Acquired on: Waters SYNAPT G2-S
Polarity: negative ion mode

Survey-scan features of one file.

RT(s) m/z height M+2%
308 219.062 9.7e2 -
308 132.868 2.8e2 -
308 445.164 2.6e2 -
308 520.897 1.4e2 -
308 536.874 1.4e2 -
313 235.924 9.6e2 -
313 411.121 8.4e2 -
313 447.180 8.3e2 -
313 242.941 8.2e2 -
316 479.100 5.9e2 -
316 102.957 4.0e2 -
320 273.041 6.7e2 -
320 316.944 6.3e2 -
320 441.170 3.4e2 -
320 387.232 2.5e2 -
320 136.861 1.5e2 -
324 146.961 8.9e2 -
324 195.912 6.0e2 -
324 253.104 4.0e2 -
324 497.230 3.1e2 -
324 102.949 2.5e2 -
324 446.897 1.6e2 -
328 304.910 3.6e2 -
328 261.074 3.4e2 -
328 452.917 3.2e2 -
328 254.913 3.1e2 -
328 114.989 2.7e2 -
328 172.957 1.6e2 -
333 310.927 4.8e2 -
333 378.912 4.5e2 -
333 317.876 3.5e2 -
333 181.086 3.0e2 -
333 164.927 2.9e2 -
333 308.096 2.4e2 -
333 149.908 2.2e2 -
333 447.184 2.2e2 -
333 240.907 2.1e2 -
336 381.112 6.4e2 -
336 104.954 2.1e2 -
336 397.856 1.3e2 -
341 207.929 2.3e2 -
341 178.947 1.6e2 -
344 450.199 8.8e2 -
344 180.972 7.5e2 -
344 289.882 3.7e2 -
348 437.135 8.8e2 -
348 451.115 8.0e2 -
348 275.089 4.6e2 -
352 423.121 6.5e2 -
356 388.163 7.2e2 -
356 209.117 3.2e2 -
361 435.178 7.4e2 -
364 285.131 9.7e2 -
364 453.131 7.9e2 -
364 289.103 6.5e2 -
364 475.193 4.0e2 -
369 263.126 4.7e2 -
369 199.134 4.7e2 -
373 179.106 9.8e2 -
373 359.128 6.2e2 -
373 479.143 3.2e2 -
376 344.150 9.1e2 -
376 228.008 7.6e2 -
376 453.143 5.7e2 -
381 473.194 1.0e3 -
381 459.143 8.9e2 -
381 487.208 8.1e2 -
381 269.173 7.9e2 -
381 477.170 4.3e2 -
384 525.221 1.0e3 -
384 346.163 9.8e2 -
384 297.168 9.0e2 -
384 405.169 7.7e2 -
384 257.137 5.0e2 -
389 311.146 9.7e2 -
389 415.225 8.6e2 -
389 359.166 8.0e2 -
389 301.197 5.9e2 -
389 209.116 5.3e2 -
393 528.241 9.0e2 -
393 392.194 7.6e2 -
393 485.230 7.2e2 -
393 281.173 6.1e2 -
393 545.249 5.9e2 -
393 317.191 5.4e2 -
393 325.161 4.9e2 -
393 327.212 4.4e2 -
393 365.191 4.1e2 -
393 371.237 4.1e2 -
398 157.013 9.2e2 -
398 417.171 9.1e2 -
398 461.179 7.9e2 -
398 181.122 6.2e2 -
398 435.158 5.1e2 -
398 283.151 4.5e2 -
401 313.161 1.0e3 -
401 330.132 9.9e2 -
401 533.285 8.1e2 -
401 101.941 7.4e2 -
401 481.161 5.4e2 -
